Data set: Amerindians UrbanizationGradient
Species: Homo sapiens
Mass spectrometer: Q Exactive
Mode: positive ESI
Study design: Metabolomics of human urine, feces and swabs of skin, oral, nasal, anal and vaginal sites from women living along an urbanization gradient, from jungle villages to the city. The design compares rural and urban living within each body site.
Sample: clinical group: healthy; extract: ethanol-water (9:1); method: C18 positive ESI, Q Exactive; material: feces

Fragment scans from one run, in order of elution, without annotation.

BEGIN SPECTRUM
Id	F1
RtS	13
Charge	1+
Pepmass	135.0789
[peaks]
'56.0374': 0.023
'68.0372': 0.010
'81.0449': 0.012
'83.0241': 0.032
'84.0319': 0.110
'93.0448': 1.000
'94.0526': 0.808
'95.0556': 0.013
'95.0604': 0.028
'107.0856': 0.016
'109.0397': 0.012
'135.0791': 0.636
END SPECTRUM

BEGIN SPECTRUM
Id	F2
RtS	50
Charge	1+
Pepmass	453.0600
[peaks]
'111.0441': 0.184
'162.0549': 0.048
'226.1074': 0.315
'227.1109': 0.252
'228.1127': 0.043
'236.0231': 0.077
'238.0388': 0.165
'246.0060': 0.047
'256.0492': 0.124
'264.0176': 0.758
'265.0207': 0.034
'282.0281': 1.000
'283.0314': 0.041
'453.0607': 0.310
END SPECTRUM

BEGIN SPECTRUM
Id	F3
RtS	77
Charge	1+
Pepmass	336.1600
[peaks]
'155.0704': 0.081
'156.0741': 0.069
'230.1290': 0.064
'240.1133': 0.059
'246.1240': 0.188
'258.1237': 0.426
'272.1393': 0.086
'276.1341': 1.000
'282.1233': 0.067
'300.1339': 0.222
'306.1439': 0.055
'317.1492': 0.074
'318.0810': 0.108
'318.1450': 0.328
END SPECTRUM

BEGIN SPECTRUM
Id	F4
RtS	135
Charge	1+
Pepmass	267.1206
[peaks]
'93.0699': 0.056
'95.0492': 0.068
'105.0701': 0.053
'107.0856': 0.061
'119.0856': 0.053
'121.0648': 0.070
'135.0806': 0.058
'145.1012': 0.084
'175.0966': 0.054
'195.1016': 0.066
'213.1116': 0.089
'231.1227': 0.063
'234.1102': 0.084
'267.1197': 1.000
END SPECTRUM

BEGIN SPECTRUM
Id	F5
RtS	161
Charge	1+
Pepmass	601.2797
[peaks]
'86.0965': 0.029
'107.0491': 1.000
'121.0648': 0.158
'133.0647': 0.182
'145.0648': 0.135
'157.0648': 0.046
'159.0805': 0.055
'171.0805': 0.156
'189.0910': 0.068
'223.0753': 0.034
'237.0909': 0.049
'265.1220': 0.562
'266.1252': 0.040
'283.1321': 0.045
END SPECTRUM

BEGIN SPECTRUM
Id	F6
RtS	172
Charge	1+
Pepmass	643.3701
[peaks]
'95.0855': 0.029
'108.0807': 0.040
'120.0807': 0.016
'124.0756': 0.040
'138.0913': 0.128
'166.0863': 0.379
'167.0911': 0.017
'168.1019': 0.077
'180.1019': 1.000
'181.1053': 0.038
'245.1647': 0.193
'287.1745': 0.022
'305.1852': 0.910
'306.1883': 0.054
END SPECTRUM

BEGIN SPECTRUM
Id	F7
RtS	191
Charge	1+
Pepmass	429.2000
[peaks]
'55.0547': 0.048
'83.0856': 0.096
'126.0913': 0.129
'166.0863': 0.035
'178.0862': 0.018
'180.1017': 0.021
'193.1221': 0.018
'201.1236': 0.019
'220.0968': 0.026
'244.0965': 0.039
'304.1172': 1.000
'305.1203': 0.066
'389.1934': 0.023
'429.2012': 0.160
END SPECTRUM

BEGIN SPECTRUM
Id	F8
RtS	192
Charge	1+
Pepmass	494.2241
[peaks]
'72.0810': 0.029
'86.0965': 0.068
'104.1069': 0.046
'146.0577': 0.044
'147.0655': 0.094
'180.1019': 0.124
'184.0733': 0.184
'191.0551': 0.028
'202.0838': 1.000
'203.0871': 0.036
'313.1511': 0.053
'325.1519': 0.092
'369.1425': 0.075
'494.2256': 0.795
END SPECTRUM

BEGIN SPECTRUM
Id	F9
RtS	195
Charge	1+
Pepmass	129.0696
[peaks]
'55.0547': 0.020
'69.0701': 0.011
'71.0495': 0.008
'83.0492': 0.009
'83.0857': 0.019
'84.0445': 0.009
'84.0808': 0.007
'86.0063': 0.013
'86.0257': 0.008
'88.9527': 0.006
'95.0311': 0.007
'103.0542': 0.006
'129.0699': 1.000
END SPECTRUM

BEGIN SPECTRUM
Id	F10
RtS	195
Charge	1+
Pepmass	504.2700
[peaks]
'83.0857': 0.035
'126.0913': 0.069
'150.0914': 0.033
'168.1020': 0.046
'180.1018': 0.197
'181.1054': 0.058
'210.1122': 1.000
'211.1126': 0.037
'287.1383': 0.031
'335.1961': 0.500
'345.1443': 0.057
'346.1517': 0.131
'347.1600': 0.094
'472.2444': 0.063
END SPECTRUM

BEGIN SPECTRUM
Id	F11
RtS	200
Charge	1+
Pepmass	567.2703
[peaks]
'107.0492': 0.457
'108.0808': 0.083
'139.0390': 1.000
'149.0598': 0.322
'150.0913': 0.067
'151.0390': 0.054
'168.1020': 0.560
'169.0496': 0.267
'180.1020': 0.066
'257.0807': 0.031
'275.0910': 0.098
'275.1749': 0.040
'293.1854': 0.231
'318.1333': 0.037
END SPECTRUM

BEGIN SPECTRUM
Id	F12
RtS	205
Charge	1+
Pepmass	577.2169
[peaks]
'55.0547': 0.034
'83.0857': 0.062
'126.0913': 0.074
'166.0864': 0.041
'168.1020': 0.028
'180.1018': 0.091
'264.1014': 0.036
'266.0802': 0.023
'280.0963': 0.098
'308.0910': 0.282
'309.0939': 0.018
'326.1019': 1.000
'327.1053': 0.069
'452.1321': 0.138
END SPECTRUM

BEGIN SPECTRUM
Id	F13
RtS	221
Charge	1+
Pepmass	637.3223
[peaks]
'124.0756': 0.043
'156.0768': 0.019
'164.0704': 0.021
'168.0655': 0.057
'180.1018': 1.000
'181.1053': 0.044
'303.1695': 0.201
'343.1651': 0.044
'344.1726': 0.056
'345.1442': 0.189
'347.1602': 0.247
'394.2118': 0.021
'422.2439': 0.068
'423.2509': 0.031
END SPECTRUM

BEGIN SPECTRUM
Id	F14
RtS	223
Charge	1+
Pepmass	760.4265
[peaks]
'83.0856': 0.044
'126.0913': 0.055
'166.0855': 0.026
'168.1019': 0.037
'180.1018': 0.448
'197.1072': 0.173
'284.1521': 0.028
'331.1649': 0.127
'343.1653': 1.000
'344.1686': 0.070
'456.2486': 0.028
'468.2481': 0.052
'635.3445': 0.109
'760.4302': 0.096
END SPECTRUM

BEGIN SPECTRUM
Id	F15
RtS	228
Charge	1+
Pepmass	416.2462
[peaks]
'81.0715': 0.089
'93.0715': 0.068
'95.0872': 0.082
'107.0872': 0.065
'109.1029': 0.069
'119.0872': 0.059
'121.1029': 0.064
'132.0131': 0.272
'133.1028': 0.065
'256.1364': 0.088
'259.0996': 0.079
'302.1413': 1.000
'398.2359': 0.055
'416.2434': 0.223
END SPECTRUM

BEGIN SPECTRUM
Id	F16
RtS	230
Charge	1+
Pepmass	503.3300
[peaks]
'81.0700': 0.800
'95.0855': 0.797
'107.0855': 0.654
'109.1011': 0.568
'119.0855': 0.597
'121.1011': 0.646
'133.1011': 0.705
'145.1012': 0.564
'147.1168': 0.582
'149.0963': 0.541
'173.1324': 0.568
'175.1480': 0.738
'180.1019': 1.000
'221.1537': 0.821
END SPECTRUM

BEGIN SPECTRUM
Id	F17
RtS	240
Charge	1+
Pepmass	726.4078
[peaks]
'108.0807': 0.030
'126.0913': 0.029
'136.1121': 0.116
'150.0914': 0.048
'162.0914': 0.089
'180.1019': 0.644
'181.1053': 0.023
'275.1750': 0.015
'297.1439': 0.026
'305.1851': 0.018
'309.1439': 1.000
'310.1476': 0.055
'422.2285': 0.023
'434.2280': 0.058
END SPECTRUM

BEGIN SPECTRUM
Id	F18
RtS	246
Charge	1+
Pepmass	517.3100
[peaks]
'81.0701': 0.106
'93.0700': 0.071
'95.0856': 0.098
'109.1013': 0.076
'121.1010': 0.069
'163.1114': 0.073
'188.0705': 0.089
'191.0680': 0.114
'191.1047': 0.067
'261.1458': 0.105
'262.1530': 0.071
'278.1484': 0.101
'499.3096': 0.094
'517.3127': 1.000
END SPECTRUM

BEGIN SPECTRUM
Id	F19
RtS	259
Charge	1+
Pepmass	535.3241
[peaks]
'81.0701': 0.189
'95.0856': 0.173
'107.0855': 0.136
'109.1013': 0.126
'119.0855': 0.099
'121.1013': 0.110
'133.1011': 0.106
'145.1010': 0.101
'184.0732': 0.125
'261.1462': 0.126
'365.3210': 0.191
'383.3314': 0.107
'517.3146': 0.108
'535.3237': 1.000
END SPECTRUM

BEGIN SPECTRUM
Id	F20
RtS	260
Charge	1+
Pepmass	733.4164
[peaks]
'126.0915': 0.087
'150.0914': 0.196
'166.0864': 0.779
'168.1018': 0.080
'180.1019': 0.346
'192.1019': 0.107
'210.1125': 0.598
'256.1331': 0.531
'275.1752': 0.080
'298.1432': 0.372
'316.1544': 0.548
'335.1963': 1.000
'381.2178': 0.167
'441.2386': 0.382
END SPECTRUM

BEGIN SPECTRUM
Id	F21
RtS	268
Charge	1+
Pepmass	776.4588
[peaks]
'83.0857': 0.017
'126.0914': 0.038
'178.0863': 0.012
'180.1020': 1.000
'181.1053': 0.036
'192.1017': 0.016
'194.1176': 0.011
'299.1745': 0.028
'303.1699': 0.049
'305.1854': 0.043
'359.1968': 0.290
'360.2000': 0.025
'484.2808': 0.291
'485.2839': 0.032
END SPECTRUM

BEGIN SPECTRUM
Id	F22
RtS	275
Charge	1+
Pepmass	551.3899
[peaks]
'81.0701': 0.036
'171.1169': 0.150
'180.1020': 0.074
'183.1169': 0.034
'211.1482': 0.125
'253.1953': 0.046
'293.2262': 0.036
'299.2008': 0.039
'301.1912': 0.038
'339.2322': 0.539
'340.2353': 0.048
'469.3104': 1.000
'470.3137': 0.131
'481.3102': 0.047
END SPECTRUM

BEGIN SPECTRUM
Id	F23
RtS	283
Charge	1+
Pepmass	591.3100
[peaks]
'134.0965': 0.328
'166.0864': 0.029
'168.0656': 0.075
'180.1020': 0.897
'181.1055': 0.029
'229.1703': 0.038
'243.1492': 0.100
'245.1644': 0.030
'257.1647': 1.000
'258.1680': 0.056
'299.1389': 0.152
'347.1605': 0.306
'348.1633': 0.022
'422.2436': 0.051
END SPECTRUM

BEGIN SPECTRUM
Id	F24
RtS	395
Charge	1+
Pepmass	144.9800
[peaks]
'62.9294': 0.159
'103.9555': 0.105
'121.9661': 1.000
'144.9821': 0.082
END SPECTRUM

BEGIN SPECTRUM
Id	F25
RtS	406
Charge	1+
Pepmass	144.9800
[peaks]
'62.9295': 0.172
'80.9394': 0.010
'103.9555': 0.105
'121.9661': 1.000
'144.9821': 0.082
END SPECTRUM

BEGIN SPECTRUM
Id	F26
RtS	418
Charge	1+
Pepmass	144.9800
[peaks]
'62.9294': 0.175
'103.9555': 0.110
'121.9661': 1.000
'122.9697': 0.010
'144.9821': 0.082
END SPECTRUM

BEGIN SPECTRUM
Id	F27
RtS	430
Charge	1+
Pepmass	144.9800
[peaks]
'62.9295': 0.155
'80.9395': 0.010
'103.9556': 0.107
'121.9662': 1.000
'122.9696': 0.010
'144.9822': 0.072
END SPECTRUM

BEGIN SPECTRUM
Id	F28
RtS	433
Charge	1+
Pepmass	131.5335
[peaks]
'78.9991': 0.041
'86.0964': 0.025
'87.0042': 0.037
'88.0043': 1.000
'89.0020': 0.174
'97.0096': 0.697
'98.0071': 0.100
'100.0143': 0.032
'106.0149': 0.035
'111.0202': 0.091
'115.9641': 0.252
'116.9724': 0.054
'117.9594': 0.039
'121.9662': 0.022
END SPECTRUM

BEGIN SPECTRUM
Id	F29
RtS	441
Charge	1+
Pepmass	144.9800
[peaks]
'62.9295': 0.151
'103.9555': 0.104
'121.9662': 1.000
'122.9696': 0.010
'144.9822': 0.075
END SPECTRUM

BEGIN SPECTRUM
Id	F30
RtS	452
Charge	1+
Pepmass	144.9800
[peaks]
'62.9295': 0.158
'103.9556': 0.101
'121.9662': 1.000
'144.9822': 0.072
END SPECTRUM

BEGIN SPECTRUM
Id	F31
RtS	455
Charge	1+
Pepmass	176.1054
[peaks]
'68.0498': 0.036
'82.0527': 0.412
'83.0605': 0.044
'93.0449': 0.087
'94.0526': 0.207
'95.0604': 0.250
'108.0682': 0.107
'120.0553': 0.058
'134.0712': 0.522
'135.0790': 1.000
'136.0860': 0.035
'153.0896': 0.042
'161.0821': 0.075
'176.1057': 0.749
END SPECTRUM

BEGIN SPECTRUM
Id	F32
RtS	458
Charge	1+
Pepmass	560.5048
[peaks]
'83.0859': 0.006
'88.9093': 0.005
'130.1149': 0.006
'219.9717': 0.005
'379.1691': 0.006
'560.5060': 1.000
END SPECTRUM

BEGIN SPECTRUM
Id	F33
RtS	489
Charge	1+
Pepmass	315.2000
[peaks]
'81.0699': 0.051
'95.0855': 0.049
'109.1015': 0.039
'147.0804': 0.122
'187.1118': 1.000
'188.1153': 0.069
'199.1122': 0.103
'213.1286': 0.044
'227.1437': 0.040
'232.9283': 0.186
'250.9389': 0.149
'268.9116': 0.062
'269.1905': 0.050
'297.1842': 0.038
END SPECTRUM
